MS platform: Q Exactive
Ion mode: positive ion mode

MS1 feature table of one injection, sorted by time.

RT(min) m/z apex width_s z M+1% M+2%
6.66 245.026 2.6e5 24 - - -
6.66 214.032 1.5e5 36 - - -
6.66 261.000 6.7e4 17 - - -
6.66 247.042 6.3e4 50 - - -
6.66 427.166 6.0e4 18 - - -
6.66 198.124 5.8e4 15 - - -
6.66 121.084 5.2e4 20 - - -
6.66 185.056 4.8e4 21 - - -
6.66 144.029 4.5e4 26 - - -
6.66 328.120 3.8e4 15 - - -
6.68 157.170 6.3e4 45 - - -
6.68 393.121 4.4e4 39 - - -
6.71 203.139 5.1e5 23 1 10 -
6.71 400.053 1.4e5 60 - - -
6.71 348.161 3.8e4 8 - - -
6.73 249.108 8.8e4 45 - - -
6.73 125.035 6.4e4 18 - - -
6.73 160.097 4.8e4 56 - - -
6.73 207.061 4.7e4 30 - - -
6.73 414.068 4.7e4 47 - - -
6.73 229.154 4.0e4 32 - - -
6.76 202.119 3.8e5 32 - - -
6.76 231.109 2.5e5 20 - - -
6.76 195.038 2.1e5 18 - - -
6.76 304.150 2.0e5 20 - - -
6.76 230.027 1.8e5 41 - - -
6.76 209.077 1.7e5 57 - - -
6.76 347.108 1.4e5 33 - - -
6.76 159.151 7.9e4 18 - - -
6.76 311.167 7.6e4 15 - - -
6.76 478.155 7.4e4 33 - - -
6.76 174.059 6.9e4 20 - - -
6.76 511.029 6.3e4 29 - - -
6.76 282.982 5.6e4 32 - - -
6.76 329.095 4.8e4 26 - - -
6.76 450.053 4.1e4 17 - - -
6.78 292.113 4.6e5 23 1 14 -
6.78 455.057 2.2e5 45 - - -
6.78 402.052 8.1e4 42 - - -
6.78 296.148 7.5e4 15 - - -
6.78 543.192 4.8e4 21 - - -
6.81 250.051 5.2e4 39 - - -
6.81 532.157 4.4e4 8 - - -
6.81 441.270 4.3e4 8 - - -
6.83 349.104 1.5e5 21 - - -
6.83 435.080 5.4e4 44 - - -
6.83 159.157 5.0e4 32 - - -
6.83 448.053 4.7e4 32 - - -
6.83 348.109 4.0e4 26 - - -
6.86 527.200 3.3e5 24 1 23 -
6.86 270.148 3.0e5 50 - - -
6.86 234.076 1.9e5 63 - - -
6.86 534.187 1.6e5 12 - - -
6.86 367.093 1.4e5 39 - - -
6.86 163.071 1.4e5 21 - - -
6.86 339.150 1.3e5 18 - - -
6.86 290.134 9.5e4 12 - - -
6.86 244.079 7.5e4 53 - - -
6.86 470.152 7.2e4 17 - - -
6.86 281.097 6.8e4 32 - - -
6.86 325.124 5.3e4 20 - - -
6.86 315.143 4.8e4 8 - - -
6.86 406.134 4.4e4 11 - - -
6.86 117.114 4.4e4 14 - - -
6.86 456.151 4.1e4 15 - - -
6.88 466.119 2.1e5 53 1 20 -
6.88 173.201 1.8e5 82 - - -
6.88 528.174 1.7e5 15 - - -
6.88 123.097 1.6e5 20 - - -
6.88 161.165 1.5e5 30 - - -
6.88 510.162 1.2e5 24 - - -
6.88 232.093 8.6e4 87 - - -
6.88 103.039 8.5e4 17 - - -
6.88 496.147 7.6e4 18 - - -
6.88 309.129 7.4e4 6 - - -
6.88 601.334 7.1e4 17 - - -
6.88 516.177 6.5e4 11 - - -
6.88 464.140 6.3e4 12 - - -
6.88 412.147 5.4e4 9 - - -
6.88 533.191 5.1e4 8 - - -
6.88 203.175 4.2e4 33 - - -
6.88 188.114 3.8e4 27 - - -
6.91 70.065 2.2e5 6 - - -
6.91 194.118 1.6e5 84 - - -
6.91 140.002 8.1e4 37 - - -
6.91 454.061 6.5e4 39 - - -
6.91 196.022 4.6e4 15 - - -
6.91 159.113 4.0e4 26 - - -
6.93 288.203 8.2e4 26 - - -
6.93 471.031 7.3e4 41 - - -
6.93 457.303 5.8e4 48 - - -
6.93 129.139 4.7e4 32 - - -
6.93 271.127 4.3e4 14 - - -
6.96 404.118 1.3e5 14 - - -
6.96 177.088 8.1e4 21 - - -
6.96 413.141 6.4e4 24 - - -
6.96 175.043 5.8e4 44 - - -
6.96 332.134 5.0e4 14 - - -
6.96 422.035 4.8e4 29 - - -
6.96 331.002 4.5e4 36 - - -
6.98 117.068 3.2e5 6 - - -
6.98 172.153 8.8e4 254 - - -
6.98 174.998 8.0e4 21 - - -
6.98 184.145 6.7e4 12 - - -
6.98 508.193 4.5e4 15 - - -
7.01 130.086 4.6e4 70 - - -
7.01 306.129 4.0e4 8 - - -
7.03 288.119 3.4e5 31 1 16 -
7.03 220.094 2.6e5 22 - - -
7.03 146.165 1.8e5 26 - - -
7.03 331.063 1.2e5 33 - - -
7.03 255.008 7.0e4 15 - - -
7.03 200.997 5.9e4 25 - - -
7.03 157.134 5.4e4 17 - - -
7.03 179.035 4.2e4 15 - - -
7.06 206.077 2.4e5 33 - - -
7.06 176.139 2.0e5 38 - - -
7.06 162.009 1.9e5 96 - - -
7.06 509.190 1.7e5 21 - - -
7.06 526.204 8.5e4 27 - - -
7.06 116.079 8.5e4 18 - - -
7.06 209.003 8.3e4 15 - - -
7.06 160.133 6.3e4 45 - - -
7.06 150.027 4.1e4 62 - - -
7.08 261.071 4.1e5 68 - - -
7.08 327.158 4.0e5 21 1 15 -
7.08 501.063 3.8e5 21 1 17 -
7.08 226.122 3.1e5 25 - - -
7.08 116.104 3.0e5 6 - - -
7.08 495.174 2.6e5 38 - - -
7.08 289.102 2.1e5 22 - - -
7.08 335.157 1.8e5 16 - - -
7.08 527.160 1.7e5 18 - - -
7.08 517.037 1.4e5 19 - - -
7.08 641.220 1.2e5 15 - - -
7.08 514.159 1.1e5 24 - - -
7.08 500.066 1.1e5 13 - - -
7.08 164.007 8.2e4 72 - - -
7.08 130.123 6.2e4 9 - - -
7.08 239.087 6.1e4 15 - - -
7.08 174.124 3.9e4 12 - - -
7.11 181.028 2.7e5 34 - - -
7.11 525.161 2.0e5 19 - - -
7.11 158.092 1.5e5 15 - - -
7.11 555.194 1.5e5 13 - - -
7.11 469.147 1.5e5 30 - - -
7.11 116.079 1.2e5 15 - - -
7.11 691.219 1.2e5 15 - - -
7.11 222.055 1.0e5 35 - - -
7.11 121.088 8.9e4 18 - - -
7.11 221.017 7.6e4 25 - - -
7.11 483.053 6.3e4 19 - - -
7.11 175.090 5.7e4 38 - - -
7.11 101.107 5.1e4 13 - - -
7.11 556.167 5.1e4 12 - - -
7.13 116.037 4.2e5 15 - - -
7.13 553.154 3.6e5 15 - - -
7.13 116.065 3.4e5 25 - - -
7.13 283.132 3.2e5 27 1 13 -
7.13 205.118 2.7e5 15 - - -
7.13 219.019 1.9e5 19 - - -
7.13 507.150 1.7e5 13 - - -
7.13 571.181 1.6e5 12 - - -
7.13 578.176 1.6e5 16 - - -
7.13 199.001 1.5e5 30 - - -
7.13 228.086 1.4e5 13 - - -
7.13 609.194 1.4e5 13 - - -
7.13 593.147 1.3e5 15 - - -
7.13 124.024 1.3e5 30 - - -
7.13 570.183 1.0e5 15 - - -
7.13 532.172 1.0e5 18 - - -
7.13 374.168 1.0e5 13 - - -
7.13 500.145 1.0e5 16 - - -
7.13 122.089 9.7e4 18 - - -
7.13 675.226 8.3e4 10 - - -
7.13 258.108 7.7e4 15 - - -
7.13 122.048 7.5e4 15 - - -
7.13 630.215 7.4e4 7 - - -
7.13 572.208 6.8e4 13 - - -
7.13 562.181 5.6e4 22 - - -
7.13 559.169 5.6e4 10 - - -
7.13 424.103 5.1e4 7 - - -
7.13 434.129 4.3e4 22 - - -
7.16 573.205 3.7e5 10 1 22 -
7.16 536.142 3.2e5 15 - - -
7.16 478.084 3.0e5 27 - - -
7.16 560.165 2.5e5 15 - - -
7.16 669.215 1.8e5 12 - - -
7.16 515.152 1.7e5 18 - - -
7.16 304.150 1.7e5 15 - - -
7.16 495.055 1.6e5 21 - - -
7.16 231.134 1.4e5 18 - - -
7.16 493.133 1.4e5 19 - - -
7.16 460.074 1.1e5 21 - - -
7.16 610.118 1.1e5 12 - - -
7.16 535.146 9.8e4 12 - - -
7.16 172.060 9.4e4 24 - - -
7.16 245.076 7.2e4 30 - - -
7.16 477.103 6.3e4 34 - - -
7.16 721.505 6.0e4 22 - - -
